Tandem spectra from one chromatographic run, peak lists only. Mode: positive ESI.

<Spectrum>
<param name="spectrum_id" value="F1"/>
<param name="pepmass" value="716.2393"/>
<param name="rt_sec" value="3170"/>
<peaks>
  <ion mz="199.2320" intensity="497"/>
  <ion mz="221.2775" intensity="603"/>
  <ion mz="243.1948" intensity="200"/>
  <ion mz="372.1882" intensity="242"/>
  <ion mz="377.2582" intensity="237"/>
  <ion mz="398.9222" intensity="190"/>
  <ion mz="420.6876" intensity="330"/>
  <ion mz="460.1761" intensity="263"/>
  <ion mz="471.0182" intensity="373"/>
  <ion mz="493.8732" intensity="229"/>
  <ion mz="516.1716" intensity="197"/>
  <ion mz="550.9541" intensity="190"/>
  <ion mz="573.5496" intensity="229"/>
  <ion mz="581.9840" intensity="248"/>
  <ion mz="591.0324" intensity="999"/>
  <ion mz="662.8410" intensity="337"/>
  <ion mz="680.4646" intensity="190"/>
  <ion mz="694.3229" intensity="493"/>
</peaks>
</Spectrum>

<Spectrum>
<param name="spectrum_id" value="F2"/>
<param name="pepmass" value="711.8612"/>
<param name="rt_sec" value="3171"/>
<peaks>
  <ion mz="177.1089" intensity="131"/>
  <ion mz="221.2558" intensity="102"/>
  <ion mz="251.9542" intensity="95"/>
  <ion mz="265.1686" intensity="94"/>
  <ion mz="313.3408" intensity="85"/>
  <ion mz="341.9564" intensity="110"/>
  <ion mz="357.3787" intensity="118"/>
  <ion mz="363.7712" intensity="72"/>
  <ion mz="385.9867" intensity="115"/>
  <ion mz="407.7508" intensity="82"/>
  <ion mz="590.8691" intensity="270"/>
  <ion mz="591.7717" intensity="270"/>
  <ion mz="659.2774" intensity="158"/>
  <ion mz="681.6114" intensity="66"/>
  <ion mz="693.7109" intensity="66"/>
  <ion mz="694.6760" intensity="93"/>
  <ion mz="703.2516" intensity="999"/>
  <ion mz="704.3022" intensity="67"/>
</peaks>
</Spectrum>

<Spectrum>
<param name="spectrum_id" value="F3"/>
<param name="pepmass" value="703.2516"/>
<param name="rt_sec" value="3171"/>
<peaks>
  <ion mz="177.2063" intensity="218"/>
  <ion mz="199.1235" intensity="115"/>
  <ion mz="221.1473" intensity="304"/>
  <ion mz="265.2931" intensity="172"/>
  <ion mz="273.8302" intensity="164"/>
  <ion mz="341.7720" intensity="265"/>
  <ion mz="342.6663" intensity="100"/>
  <ion mz="353.1760" intensity="131"/>
  <ion mz="357.4318" intensity="312"/>
  <ion mz="363.8398" intensity="328"/>
  <ion mz="386.0179" intensity="104"/>
  <ion mz="406.0348" intensity="100"/>
  <ion mz="407.6602" intensity="150"/>
  <ion mz="493.6507" intensity="103"/>
  <ion mz="559.7171" intensity="144"/>
  <ion mz="582.1098" intensity="126"/>
  <ion mz="591.0661" intensity="999"/>
  <ion mz="681.0943" intensity="147"/>
</peaks>
</Spectrum>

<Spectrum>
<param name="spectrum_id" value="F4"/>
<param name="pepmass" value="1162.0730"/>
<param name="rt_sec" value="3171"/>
<peaks>
  <ion mz="538.7128" intensity="75"/>
  <ion mz="602.4186" intensity="284"/>
  <ion mz="603.5410" intensity="149"/>
  <ion mz="638.5021" intensity="86"/>
  <ion mz="689.4477" intensity="128"/>
  <ion mz="881.6326" intensity="121"/>
  <ion mz="1083.6096" intensity="83"/>
  <ion mz="1087.7220" intensity="439"/>
  <ion mz="1115.6737" intensity="138"/>
  <ion mz="1127.9453" intensity="134"/>
  <ion mz="1129.1252" intensity="319"/>
  <ion mz="1129.8633" intensity="102"/>
  <ion mz="1133.2762" intensity="999"/>
  <ion mz="1134.3864" intensity="190"/>
  <ion mz="1141.2208" intensity="122"/>
  <ion mz="1142.1243" intensity="94"/>
  <ion mz="1143.6089" intensity="128"/>
  <ion mz="1160.3716" intensity="94"/>
</peaks>
</Spectrum>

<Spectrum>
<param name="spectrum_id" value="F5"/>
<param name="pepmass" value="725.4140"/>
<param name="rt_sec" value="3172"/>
<peaks>
  <ion mz="221.1525" intensity="93"/>
  <ion mz="229.8200" intensity="107"/>
  <ion mz="251.7690" intensity="108"/>
  <ion mz="265.1477" intensity="62"/>
  <ion mz="273.7339" intensity="89"/>
  <ion mz="309.2291" intensity="56"/>
  <ion mz="339.3267" intensity="84"/>
  <ion mz="354.7032" intensity="50"/>
  <ion mz="383.3885" intensity="57"/>
  <ion mz="590.8873" intensity="292"/>
  <ion mz="591.6861" intensity="226"/>
  <ion mz="672.2639" intensity="91"/>
  <ion mz="693.9890" intensity="72"/>
  <ion mz="694.7877" intensity="58"/>
  <ion mz="707.8533" intensity="51"/>
  <ion mz="715.0563" intensity="63"/>
  <ion mz="716.2471" intensity="999"/>
  <ion mz="717.3080" intensity="121"/>
</peaks>
</Spectrum>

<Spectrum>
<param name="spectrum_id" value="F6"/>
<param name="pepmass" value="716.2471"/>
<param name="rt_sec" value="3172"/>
<peaks>
  <ion mz="177.2111" intensity="188"/>
  <ion mz="199.0546" intensity="88"/>
  <ion mz="207.8902" intensity="107"/>
  <ion mz="251.8029" intensity="225"/>
  <ion mz="326.3072" intensity="123"/>
  <ion mz="339.4203" intensity="128"/>
  <ion mz="354.7189" intensity="80"/>
  <ion mz="377.2066" intensity="126"/>
  <ion mz="383.3348" intensity="153"/>
  <ion mz="398.7085" intensity="144"/>
  <ion mz="420.1527" intensity="126"/>
  <ion mz="486.9432" intensity="86"/>
  <ion mz="546.6208" intensity="85"/>
  <ion mz="590.9440" intensity="999"/>
  <ion mz="591.7960" intensity="149"/>
  <ion mz="672.0684" intensity="108"/>
  <ion mz="672.6959" intensity="158"/>
  <ion mz="694.2337" intensity="202"/>
</peaks>
</Spectrum>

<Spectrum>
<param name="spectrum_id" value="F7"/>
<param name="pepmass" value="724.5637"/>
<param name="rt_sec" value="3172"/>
<peaks>
  <ion mz="177.0772" intensity="197"/>
  <ion mz="221.1551" intensity="312"/>
  <ion mz="251.8505" intensity="333"/>
  <ion mz="265.2485" intensity="189"/>
  <ion mz="295.8988" intensity="173"/>
  <ion mz="309.1957" intensity="160"/>
  <ion mz="317.7453" intensity="146"/>
  <ion mz="339.2624" intensity="221"/>
  <ion mz="354.7293" intensity="167"/>
  <ion mz="376.8107" intensity="149"/>
  <ion mz="383.3548" intensity="215"/>
  <ion mz="398.8403" intensity="279"/>
  <ion mz="590.9216" intensity="882"/>
  <ion mz="591.6420" intensity="749"/>
  <ion mz="672.1728" intensity="362"/>
  <ion mz="693.9772" intensity="185"/>
  <ion mz="694.7598" intensity="180"/>
  <ion mz="716.2058" intensity="999"/>
</peaks>
</Spectrum>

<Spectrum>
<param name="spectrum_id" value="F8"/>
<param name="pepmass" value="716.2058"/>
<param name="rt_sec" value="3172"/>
<peaks>
  <ion mz="221.0277" intensity="287"/>
  <ion mz="229.8067" intensity="226"/>
  <ion mz="265.1446" intensity="99"/>
  <ion mz="309.2434" intensity="89"/>
  <ion mz="339.3440" intensity="130"/>
  <ion mz="353.3224" intensity="94"/>
  <ion mz="398.8847" intensity="198"/>
  <ion mz="420.8968" intensity="120"/>
  <ion mz="432.2241" intensity="126"/>
  <ion mz="471.2814" intensity="87"/>
  <ion mz="553.3821" intensity="121"/>
  <ion mz="559.9270" intensity="85"/>
  <ion mz="591.0022" intensity="999"/>
  <ion mz="597.6035" intensity="102"/>
  <ion mz="648.5925" intensity="84"/>
  <ion mz="652.4875" intensity="82"/>
  <ion mz="662.9174" intensity="127"/>
  <ion mz="672.3926" intensity="293"/>
</peaks>
</Spectrum>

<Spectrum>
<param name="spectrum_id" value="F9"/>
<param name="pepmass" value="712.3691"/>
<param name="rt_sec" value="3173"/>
<peaks>
  <ion mz="177.2113" intensity="87"/>
  <ion mz="221.1541" intensity="104"/>
  <ion mz="229.8014" intensity="119"/>
  <ion mz="251.9080" intensity="84"/>
  <ion mz="295.8353" intensity="68"/>
  <ion mz="313.2809" intensity="73"/>
  <ion mz="341.8143" intensity="107"/>
  <ion mz="357.3068" intensity="79"/>
  <ion mz="363.9830" intensity="125"/>
  <ion mz="407.8296" intensity="84"/>
  <ion mz="591.1595" intensity="357"/>
  <ion mz="592.0367" intensity="68"/>
  <ion mz="659.1556" intensity="120"/>
  <ion mz="681.2661" intensity="132"/>
  <ion mz="693.3141" intensity="67"/>
  <ion mz="694.2910" intensity="86"/>
  <ion mz="703.1315" intensity="999"/>
  <ion mz="703.8644" intensity="412"/>
</peaks>
</Spectrum>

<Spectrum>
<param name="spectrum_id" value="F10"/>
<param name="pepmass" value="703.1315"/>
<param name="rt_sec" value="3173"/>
<peaks>
  <ion mz="221.2024" intensity="386"/>
  <ion mz="265.2975" intensity="111"/>
  <ion mz="313.3632" intensity="173"/>
  <ion mz="319.9057" intensity="135"/>
  <ion mz="342.0237" intensity="440"/>
  <ion mz="363.8499" intensity="335"/>
  <ion mz="429.6754" intensity="130"/>
  <ion mz="524.7761" intensity="130"/>
  <ion mz="591.0339" intensity="999"/>
  <ion mz="591.8681" intensity="270"/>
  <ion mz="606.3168" intensity="112"/>
  <ion mz="621.4725" intensity="167"/>
  <ion mz="637.1229" intensity="127"/>
  <ion mz="650.1893" intensity="153"/>
  <ion mz="659.0487" intensity="502"/>
  <ion mz="659.9358" intensity="180"/>
  <ion mz="680.9197" intensity="279"/>
  <ion mz="681.7150" intensity="161"/>
</peaks>
</Spectrum>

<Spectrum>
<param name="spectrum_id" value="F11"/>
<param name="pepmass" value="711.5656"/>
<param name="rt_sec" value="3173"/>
<peaks>
  <ion mz="177.1835" intensity="107"/>
  <ion mz="221.2188" intensity="143"/>
  <ion mz="229.7708" intensity="164"/>
  <ion mz="251.8121" intensity="121"/>
  <ion mz="265.1291" intensity="99"/>
  <ion mz="273.7718" intensity="137"/>
  <ion mz="295.7364" intensity="86"/>
  <ion mz="319.9197" intensity="86"/>
  <ion mz="341.7829" intensity="119"/>
  <ion mz="357.2050" intensity="133"/>
  <ion mz="363.7512" intensity="155"/>
  <ion mz="385.7053" intensity="89"/>
  <ion mz="590.9238" intensity="328"/>
  <ion mz="591.6050" intensity="277"/>
  <ion mz="659.1998" intensity="144"/>
  <ion mz="681.2544" intensity="126"/>
  <ion mz="694.2203" intensity="125"/>
  <ion mz="703.2496" intensity="999"/>
</peaks>
</Spectrum>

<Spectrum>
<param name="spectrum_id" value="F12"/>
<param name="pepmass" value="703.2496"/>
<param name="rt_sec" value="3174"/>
<peaks>
  <ion mz="199.8079" intensity="157"/>
  <ion mz="221.2821" intensity="732"/>
  <ion mz="319.8528" intensity="268"/>
  <ion mz="341.9786" intensity="359"/>
  <ion mz="353.2046" intensity="199"/>
  <ion mz="357.2782" intensity="142"/>
  <ion mz="364.0831" intensity="333"/>
  <ion mz="385.9973" intensity="378"/>
  <ion mz="407.8796" intensity="245"/>
  <ion mz="493.8800" intensity="218"/>
  <ion mz="524.6962" intensity="244"/>
  <ion mz="568.7700" intensity="368"/>
  <ion mz="576.9839" intensity="151"/>
  <ion mz="582.7465" intensity="163"/>
  <ion mz="583.9399" intensity="181"/>
  <ion mz="591.1342" intensity="999"/>
  <ion mz="681.1314" intensity="400"/>
  <ion mz="697.1526" intensity="218"/>
</peaks>
</Spectrum>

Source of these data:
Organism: Halalkaliarchaeum desulfuricum
Mass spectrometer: LTQ XL
Preparation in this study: Freeze-dried biomass extracted by modified Bligh-Dyer, redissolved in hexane:isopropanol:water, analysed by normal-phase HPLC-ion trap MS (LTQ XL).
Run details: material: archaeal biomass lipid extract; setting: hypersaline lake isolate
Data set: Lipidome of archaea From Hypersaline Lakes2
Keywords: amylolytic natronoarchaea, sulfur-respiring haloarchaea, hypersaline lakes, lipids, archaea
